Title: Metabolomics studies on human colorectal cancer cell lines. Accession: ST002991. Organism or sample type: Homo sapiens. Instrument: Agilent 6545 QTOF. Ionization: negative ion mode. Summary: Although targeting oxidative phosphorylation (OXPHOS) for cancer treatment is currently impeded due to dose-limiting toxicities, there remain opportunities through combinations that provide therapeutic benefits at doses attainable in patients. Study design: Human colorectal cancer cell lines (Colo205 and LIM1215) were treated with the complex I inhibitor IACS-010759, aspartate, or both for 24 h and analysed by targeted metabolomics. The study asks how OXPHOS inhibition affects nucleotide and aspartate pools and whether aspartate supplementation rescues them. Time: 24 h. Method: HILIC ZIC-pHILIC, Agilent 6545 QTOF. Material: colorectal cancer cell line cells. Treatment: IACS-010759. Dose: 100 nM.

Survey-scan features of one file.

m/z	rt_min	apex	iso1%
634.100	29.44	2.7e3	-
605.017	29.44	2.5e3	-
519.848	29.44	2.4e3	-
79.969	29.44	2.3e3	-
513.189	29.44	2.2e3	-
380.926	29.45	3.0e3	-
540.830	29.45	2.2e3	-
326.051	29.46	3.7e3	-
294.134	29.46	2.4e3	-
331.000	29.55	5.2e3	-
280.902	29.55	2.7e3	-
594.987	29.58	3.0e3	-
787.181	29.59	5.7e3	60
116.929	29.59	2.5e3	-
594.962	29.62	7.9e3	-
604.114	29.62	5.8e3	-
430.996	29.62	2.6e3	-
254.002	29.63	2.8e3	-
265.167	29.63	2.5e3	-
255.251	29.64	4.9e3	-
494.993	29.66	7.1e3	-
608.103	29.66	2.3e3	-
694.957	29.67	4.7e3	-
254.019	29.67	3.3e3	-
344.062	29.68	3.5e3	-
530.966	29.68	2.2e3	-
267.163	29.69	2.6e3	-
293.197	29.69	2.4e3	-
335.041	29.69	2.3e3	-
406.924	29.71	2.4e3	-
355.078	29.72	2.7e3	-
111.000	29.73	6.4e3	-
338.993	29.73	2.8e3	-
342.047	29.73	2.3e3	-
308.150	29.76	2.6e3	-
499.175	29.76	2.3e3	-
608.107	29.76	2.2e3	-
250.996	29.78	2.4e3	-
538.984	29.79	2.9e3	-
545.969	29.79	2.6e3	-
430.997	29.79	2.5e3	-
438.989	29.79	2.2e3	-
247.457	29.80	6.2e3	-
288.994	29.80	2.7e3	-
240.014	29.81	2.6e3	-
245.004	29.81	2.2e3	-
444.996	29.82	7.0e3	-
257.924	29.82	3.0e3	-
93.034	29.82	2.2e3	-
250.975	29.84	3.9e3	-
388.991	29.85	2.5e3	-
652.110	29.87	2.9e3	-
335.036	29.87	2.8e3	-
257.931	29.87	2.8e3	-
269.012	29.88	3.3e3	-
209.009	29.88	2.2e3	-
90.021	29.89	4.9e3	-
240.998	29.89	2.5e3	-
434.122	29.90	5.6e3	-
166.054	29.90	4.6e3	-
560.900	29.91	5.2e3	-
1171.978	29.91	2.2e3	-
527.070	29.93	2.7e3	-
298.156	29.94	2.2e3	-
494.994	29.95	7.3e3	-
594.988	29.95	3.5e3	-
254.019	29.96	3.0e3	-
298.913	29.97	2.4e3	-
444.996	29.99	7.6e3	-
373.104	29.99	2.4e3	-
744.953	30.03	4.8e3	-
172.974	30.03	3.1e3	-
66.010	30.05	2.7e3	-
436.110	30.07	7.8e3	-
708.094	30.07	3.3e3	-
440.895	30.07	3.0e3	-
295.003	30.07	2.9e3	-
355.076	30.07	2.3e3	-
517.067	30.08	2.4e3	-
508.061	30.09	2.2e3	-
268.028	30.11	4.6e3	-
799.132	30.12	2.4e3	-
250.978	30.13	4.2e3	-
257.925	30.13	3.2e3	-
339.924	30.14	4.3e3	-
239.159	30.14	2.2e3	-
498.978	30.15	6.3e3	-
635.076	30.15	2.7e3	-
544.991	30.16	6.0e3	-
494.994	30.17	8.3e3	-
163.988	30.17	3.2e3	-
331.001	30.19	7.0e3	-
605.109	30.19	4.0e3	-
90.010	30.21	9.8e3	-
194.906	30.22	9.4e3	-
116.930	30.22	4.8e3	-
93.047	30.22	2.2e3	-
131.006	30.23	1.0e4	-
488.987	30.23	1.0e4	-
223.189	30.23	6.5e3	-
195.005	30.23	6.5e3	-
93.034	30.23	5.2e3	-
480.970	30.23	4.8e3	-
372.974	30.23	4.7e3	-
194.922	30.23	4.6e3	-
228.990	30.23	3.5e3	-
191.017	30.23	2.9e3	-
268.163	30.23	2.8e3	-
322.997	30.23	2.8e3	-
144.992	30.23	2.4e3	-
190.998	30.23	2.2e3	-
388.990	30.24	1.1e4	-
438.989	30.24	1.1e4	-
295.003	30.24	1.1e4	-
588.956	30.24	1.0e4	-
245.004	30.24	9.3e3	-
267.160	30.24	7.5e3	-
688.949	30.24	6.1e3	-
172.989	30.24	5.2e3	-
322.976	30.24	4.9e3	-
267.179	30.24	4.8e3	-
430.997	30.24	4.2e3	-
240.997	30.24	3.5e3	-
188.982	30.24	3.4e3	-
92.996	30.24	3.2e3	-
272.980	30.24	3.2e3	-
242.981	30.24	3.1e3	-
264.160	30.24	3.0e3	-
199.006	30.24	3.0e3	-
530.967	30.24	3.0e3	-
99.926	30.24	2.9e3	-
390.983	30.24	2.6e3	-
422.971	30.24	2.6e3	-
440.980	30.24	2.3e3	-
380.976	30.25	1.1e4	-
255.233	30.25	1.0e4	-
430.973	30.25	7.6e3	-
171.012	30.25	2.8e3	-
738.942	30.25	2.5e3	-
173.007	30.25	2.2e3	-
293.177	30.26	4.4e3	-
364.893	30.26	4.2e3	-
96.961	30.26	3.2e3	-
207.012	30.26	2.9e3	-
164.051	30.28	8.9e3	-
652.085	30.28	7.0e3	-
233.020	30.28	6.8e3	-
544.846	30.28	6.7e3	-
332.903	30.28	3.8e3	-
379.931	30.28	3.7e3	-
100.946	30.28	3.5e3	-
635.086	30.28	3.1e3	-
1007.001	30.28	3.0e3	-
294.134	30.28	2.9e3	-
360.037	30.28	2.7e3	-
665.833	30.28	2.7e3	-
709.098	30.28	2.7e3	-
480.995	30.28	2.5e3	-
209.008	30.28	2.5e3	-
398.864	30.28	2.4e3	-
852.177	30.28	2.4e3	-
147.027	30.28	2.2e3	-
190.031	30.29	8.6e3	-
95.980	30.29	8.6e3	-
484.880	30.29	8.5e3	40
379.908	30.29	5.7e3	-
543.849	30.29	4.5e3	-
604.012	30.29	4.4e3	40
485.158	30.29	3.9e3	-
474.842	30.29	3.7e3	-
617.165	30.29	3.5e3	-
617.102	30.29	3.3e3	-
373.104	30.29	3.3e3	-
517.067	30.29	3.3e3	-
256.236	30.29	3.1e3	-
594.989	30.29	2.9e3	-
355.078	30.29	2.8e3	-
66.010	30.29	2.5e3	-
391.117	30.29	2.4e3	-
630.014	30.29	2.4e3	-
139.999	30.29	2.4e3	-
510.901	30.29	2.4e3	-
98.956	30.29	2.3e3	-
507.565	30.29	2.2e3	-
381.068	30.29	2.2e3	-
335.901	30.30	1.0e4	-
344.041	30.30	8.9e3	-
485.133	30.30	8.0e3	31
817.145	30.30	7.8e3	48
499.150	30.30	7.3e3	31
670.098	30.30	7.2e3	-
115.934	30.30	6.2e3	-
634.075	30.30	6.2e3	-
338.901	30.30	6.0e3	-
373.082	30.30	5.9e3	-
588.854	30.30	5.6e3	36
342.025	30.30	5.5e3	-
344.062	30.30	5.4e3	-
717.104	30.30	5.3e3	60
396.888	30.30	5.3e3	31
292.891	30.30	5.2e3	-
265.149	30.30	5.1e3	-
132.937	30.30	4.9e3	-
335.922	30.30	4.9e3	-
391.093	30.30	4.5e3	37
439.900	30.30	4.3e3	-
853.168	30.30	4.2e3	54
268.993	30.30	4.2e3	-
183.012	30.30	3.6e3	-
342.046	30.30	3.1e3	-
451.102	30.30	3.1e3	-
128.035	30.30	3.1e3	-
599.097	30.30	3.0e3	-
276.044	30.30	3.0e3	-
362.895	30.30	2.9e3	-
327.181	30.30	2.8e3	-
471.117	30.30	2.6e3	-
318.887	30.30	2.5e3	-
800.136	30.30	2.5e3	-
543.875	30.30	2.2e3	-
739.171	30.30	2.2e3	-
396.865	30.31	1.1e4	29
135.945	30.31	9.8e3	18
86.000	30.31	9.6e3	-
416.089	30.31	9.4e3	-
440.895	30.31	9.4e3	35
518.850	30.31	8.4e3	39
132.923	30.31	8.2e3	-
527.042	30.31	8.0e3	-
172.974	30.31	6.9e3	-
347.104	30.31	6.2e3	34
380.927	30.31	6.1e3	-
339.924	30.31	5.9e3	-
297.173	30.31	5.9e3	-
708.093	30.31	5.8e3	56
500.840	30.31	5.1e3	32
135.970	30.31	4.9e3	-
622.824	30.31	4.3e3	57
326.051	30.31	4.3e3	-
414.877	30.31	4.2e3	-
95.992	30.31	4.2e3	-
653.085	30.31	4.2e3	-
411.089	30.31	3.9e3	-
517.854	30.31	3.9e3	-
648.026	30.31	3.7e3	-
259.922	30.31	3.6e3	-
347.125	30.31	3.6e3	-
233.039	30.31	3.6e3	-
716.604	30.31	3.6e3	-
510.876	30.31	3.5e3	-
544.872	30.31	3.4e3	-
666.831	30.31	3.4e3	56
561.865	30.31	3.2e3	-
707.598	30.31	3.0e3	-
395.868	30.31	3.0e3	-
335.045	30.31	2.9e3	-
648.820	30.31	2.8e3	64
136.937	30.31	2.8e3	-
644.987	30.31	2.5e3	-
407.088	30.31	2.5e3	-
253.529	30.31	2.5e3	-
234.955	30.31	2.4e3	-
1016.132	30.31	2.4e3	74
474.867	30.31	2.3e3	-
499.843	30.31	2.3e3	-
325.046	30.31	2.2e3	-
687.120	30.31	2.2e3	-
726.799	30.31	2.2e3	-
380.905	30.32	1.0e4	29
251.031	30.32	1.0e4	-
439.876	30.32	9.3e3	-
326.031	30.32	8.1e3	-
232.925	30.32	6.9e3	-
154.947	30.32	6.6e3	-
329.092	30.32	6.3e3	-
835.154	30.32	5.6e3	46
483.883	30.32	5.3e3	-
451.078	30.32	5.2e3	31
608.105	30.32	4.8e3	60
726.108	30.32	4.5e3	59
232.943	30.32	3.9e3	-
508.068	30.32	3.7e3	-
545.847	30.32	3.6e3	-
154.962	30.32	3.6e3	-
77.970	30.32	3.5e3	-
406.926	30.32	3.5e3	-
310.903	30.32	3.5e3	-
376.030	30.32	3.4e3	-
669.113	30.32	3.3e3	-
621.826	30.32	3.0e3	-
692.827	30.32	3.0e3	59
78.968	30.32	2.8e3	-
292.910	30.32	2.8e3	-
516.570	30.32	2.7e3	-
588.882	30.32	2.6e3	-
135.985	30.32	2.5e3	-
390.107	30.32	2.5e3	-
257.943	30.32	2.5e3	-
578.819	30.32	2.5e3	-
291.180	30.32	2.5e3	-
808.139	30.32	2.4e3	-
563.860	30.32	2.4e3	-
604.811	30.32	2.3e3	-
78.977	30.32	2.2e3	-
725.605	30.32	2.2e3	-
495.972	30.32	2.2e3	-
444.996	30.33	9.4e3	-
1047.906	30.33	8.7e3	27
96.979	30.33	6.9e3	-
128.021	30.33	6.0e3	-
100.934	30.33	5.3e3	-
380.999	30.33	5.1e3	-
291.160	30.33	4.7e3	-
329.114	30.33	3.1e3	-
265.167	30.33	3.0e3	-
224.020	30.33	2.8e3	-
483.908	30.33	2.7e3	-
606.860	30.33	2.6e3	-
433.092	30.33	2.4e3	-
486.877	30.33	2.3e3	-
599.599	30.33	2.2e3	-
146.040	30.34	6.5e3	-
257.926	30.34	4.5e3	-
587.856	30.35	2.9e3	-
268.009	30.37	7.3e3	-
86.011	30.37	5.0e3	-
241.965	30.37	2.2e3	-
405.903	30.39	2.2e3	-
302.949	30.41	2.2e3	-
283.264	30.42	9.8e3	27
255.252	30.43	5.5e3	-
498.978	30.44	4.9e3	-
254.017	30.46	2.6e3	-
424.912	30.46	2.4e3	-
693.972	30.47	2.3e3	-
283.283	30.49	5.1e3	-
257.929	30.49	2.7e3	-
250.976	30.50	3.6e3	-
469.944	30.50	3.2e3	-
644.987	30.50	2.3e3	-
981.011	30.52	4.2e3	-
416.111	30.57	4.5e3	-
405.905	30.57	2.5e3	-
251.034	30.58	4.9e3	-
380.999	30.59	2.4e3	-
507.564	30.60	2.2e3	-
357.931	30.64	2.3e3	-
433.068	30.65	4.5e3	-
419.078	30.65	2.5e3	-
807.990	30.66	3.3e3	-
164.999	30.71	5.9e3	-
164.003	30.73	3.2e3	-
138.020	30.73	3.0e3	-
794.950	30.75	5.4e3	-
164.984	30.76	1.1e4	-
436.110	30.77	5.2e3	-
560.901	30.78	4.4e3	-
283.284	30.79	3.6e3	-
141.924	30.79	2.3e3	-
346.935	30.82	3.0e3	-
163.988	30.83	6.0e3	-
544.991	30.83	3.0e3	-
345.938	30.83	2.3e3	-
616.064	30.85	4.6e3	-
247.453	30.85	4.5e3	-
581.959	30.85	2.3e3	-
372.098	30.86	2.5e3	-
444.996	30.87	3.8e3	-
120.042	30.88	1.1e4	-
844.946	30.88	3.7e3	-
799.133	30.91	4.9e3	-
233.039	30.91	2.6e3	-
342.047	30.91	2.3e3	-
433.091	30.91	2.3e3	-
166.070	30.91	2.2e3	-
394.998	30.92	3.5e3	-
262.988	30.92	3.5e3	-
295.003	30.92	2.2e3	-
599.152	30.95	2.4e3	-
331.001	30.96	3.2e3	-
250.976	30.96	3.1e3	-
208.990	30.96	2.5e3	-
599.099	30.97	2.8e3	-
245.917	30.97	2.8e3	-
344.062	30.97	2.7e3	-
239.159	30.97	2.4e3	-
120.053	30.99	5.1e3	-
198.971	30.99	2.7e3	-
352.098	31.00	8.2e3	-
938.004	31.01	3.3e3	-
220.937	31.01	2.5e3	-
394.998	31.02	3.8e3	-
94.005	31.02	2.3e3	-
249.991	31.36	2.4e3	-
252.012	31.40	2.6e3	-
234.001	31.43	2.3e3	-
435.081	31.52	2.2e3	-
252.030	31.65	2.6e3	-
234.023	31.94	1.1e4	-
119.050	31.94	1.1e4	-
190.014	31.94	1.1e4	-
252.034	31.94	9.8e3	-
146.025	31.94	7.0e3	-
190.031	31.94	6.0e3	-
1169.971	31.94	5.5e3	-
434.098	31.94	4.3e3	-
416.088	31.94	4.2e3	-
146.039	31.94	3.0e3	-
799.130	31.95	5.3e3	-
329.092	31.95	3.3e3	-
164.037	31.95	3.2e3	-
